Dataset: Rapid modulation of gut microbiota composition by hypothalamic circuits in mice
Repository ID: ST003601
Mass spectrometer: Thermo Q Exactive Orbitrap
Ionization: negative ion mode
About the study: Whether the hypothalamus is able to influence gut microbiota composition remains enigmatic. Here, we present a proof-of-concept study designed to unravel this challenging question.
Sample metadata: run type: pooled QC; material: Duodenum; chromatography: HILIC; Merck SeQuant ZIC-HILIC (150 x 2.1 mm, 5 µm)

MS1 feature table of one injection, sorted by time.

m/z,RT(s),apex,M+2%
232.9445,797,9.7e4,-
142.9762,797,7.9e4,-
202.0840,797,7.0e4,-
121.9453,797,6.9e4,-
214.8805,797,6.6e4,-
154.9294,797,3.9e4,-
226.9967,797,3.7e4,-
236.0052,797,3.1e4,-
90.9928,801,1.2e5,-
399.2752,804,1.5e5,-
438.0758,804,9.9e4,-
165.0415,804,8.5e4,-
135.0197,804,8.5e4,-
173.0100,804,4.5e4,-
289.1152,804,3.7e4,-
138.8613,804,3.6e4,-
370.0886,807,5.0e5,-
319.0910,807,2.9e5,-
292.0719,807,2.0e5,-
183.0051,807,4.8e4,-
375.2755,807,4.0e4,-
164.0293,807,2.5e4,-
273.0201,810,4.4e5,-
386.0333,810,3.4e5,-
121.0307,810,3.3e5,-
90.9800,810,2.1e5,-
627.1929,810,1.1e5,-
91.9908,810,4.9e4,-
312.9290,810,4.8e4,-
78.9581,810,4.6e4,-
514.2837,810,3.4e4,-
423.2755,810,3.3e4,-
296.9815,813,3.1e5,-
354.0729,813,9.2e4,-
401.2913,813,4.6e4,-
129.0318,813,3.7e4,-
91.0272,817,3.8e5,-
161.0578,817,3.4e5,-
144.0465,817,4.9e4,-
68.9958,820,4.3e5,-
262.1043,820,6.3e4,-
188.9825,820,3.8e4,-
233.9357,820,3.2e4,-
606.0737,823,2.4e5,-
248.9220,823,1.5e5,-
142.9828,823,9.9e4,-
110.9866,823,6.5e4,-
628.0580,823,5.9e4,-
173.0829,823,3.5e4,-
158.0833,826,4.0e4,-
124.9851,826,3.3e4,-
259.1045,829,1.5e5,-
182.9806,829,1.1e5,-
228.9827,829,8.4e4,-
232.9446,829,6.3e4,-
82.9466,829,5.5e4,-
141.9868,829,4.1e4,-
129.0401,829,3.8e4,-
139.0527,829,2.6e4,-
91.0276,833,4.2e5,-
203.9373,833,7.6e4,-
316.9481,833,6.4e4,-
115.0162,833,4.9e4,-
158.9921,833,4.7e4,-
139.0049,833,4.2e4,-
453.2856,833,3.9e4,-
219.9635,833,3.7e4,-
153.0317,833,3.3e4,-
323.0292,833,2.6e4,-
191.0681,836,4.7e5,-
158.0581,836,2.0e5,-
210.9322,836,1.5e5,-
175.0257,836,1.3e5,-
232.9319,836,1.2e5,-
217.9923,836,9.8e4,-
98.0255,836,6.7e4,-
90.9850,836,5.8e4,-
74.0248,836,4.0e4,-
178.9743,836,3.5e4,-
68.9958,839,4.7e5,-
232.0942,839,2.9e5,-
300.9008,839,6.4e4,-
292.1150,839,6.4e4,-
232.9249,839,6.3e4,-
376.1477,839,6.0e4,-
262.9894,839,5.7e4,-
209.9347,839,5.3e4,-
118.9053,839,5.1e4,-
394.8909,839,3.3e4,-
296.9406,839,3.1e4,-
236.0050,839,3.0e4,-
332.9225,839,2.4e4,-
218.9639,842,3.4e5,-
90.9801,842,2.2e5,-
164.9580,842,1.8e5,-
197.9638,842,1.7e5,-
236.9535,842,1.5e5,-
286.9507,842,1.2e5,-
326.9035,842,6.8e4,-
116.9085,842,5.3e4,-
